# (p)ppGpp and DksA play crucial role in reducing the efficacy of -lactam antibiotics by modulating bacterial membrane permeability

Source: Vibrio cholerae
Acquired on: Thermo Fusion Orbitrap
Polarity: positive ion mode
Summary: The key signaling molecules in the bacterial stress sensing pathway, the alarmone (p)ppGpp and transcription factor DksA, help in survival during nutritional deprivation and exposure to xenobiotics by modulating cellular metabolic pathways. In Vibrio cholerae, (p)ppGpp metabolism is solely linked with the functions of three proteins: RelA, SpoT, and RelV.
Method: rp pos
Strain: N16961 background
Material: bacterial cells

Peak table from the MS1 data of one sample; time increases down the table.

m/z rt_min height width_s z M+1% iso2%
438.7864 10.88 2.5e4 11 - - -
358.7010 10.88 1.5e4 11 - - -
130.1591 10.88 9.9e3 27 - - -
247.2057 10.88 9.0e3 19 - - -
466.2930 10.91 3.7e4 7 - - -
727.4607 10.91 3.7e4 7 - - -
529.3735 10.91 2.4e4 7 - - -
429.1983 10.91 1.8e4 9 - - -
425.3620 10.91 1.3e4 23 - - -
793.5780 10.91 1.3e4 11 - - -
584.5251 10.94 3.1e4 39 1 45 -
327.2524 10.94 3.0e4 9 - - -
445.1705 10.94 2.2e4 9 - - -
344.2255 10.94 1.8e4 7 - - -
283.2030 10.94 1.4e4 7 - - -
798.5332 10.94 1.3e4 18 - - -
708.9729 10.94 7.9e3 12 - - -
752.5202 10.97 3.7e4 18 1 45 -
589.4802 10.97 3.1e4 43 1 42 -
384.7462 10.97 2.3e4 16 - - -
385.7245 10.97 1.9e4 11 - - -
560.4706 10.97 1.9e4 25 - - -
676.4816 10.97 1.7e4 18 - - -
231.1744 10.97 1.6e4 11 - - -
722.1671 10.97 1.3e4 50 - - -
735.1903 10.97 1.2e4 9 - - -
567.4984 10.97 1.1e4 11 - - -
340.3939 10.97 1.1e4 7 - - -
376.7575 10.97 9.2e3 9 - - -
140.9525 10.97 8.8e3 23 - - -
380.3371 11.00 4.4e4 7 - - -
186.0042 11.00 3.7e4 12 - - -
168.9777 11.00 2.3e4 11 - - -
534.4355 11.00 1.6e4 34 - - -
588.5020 11.00 1.0e4 14 - - -
693.4760 11.03 4.7e4 9 - - -
556.8923 11.03 4.3e4 9 2 64 -
407.3375 11.03 4.3e4 11 - - -
627.4675 11.03 3.3e4 7 - - -
673.4803 11.03 2.9e4 25 1 46 -
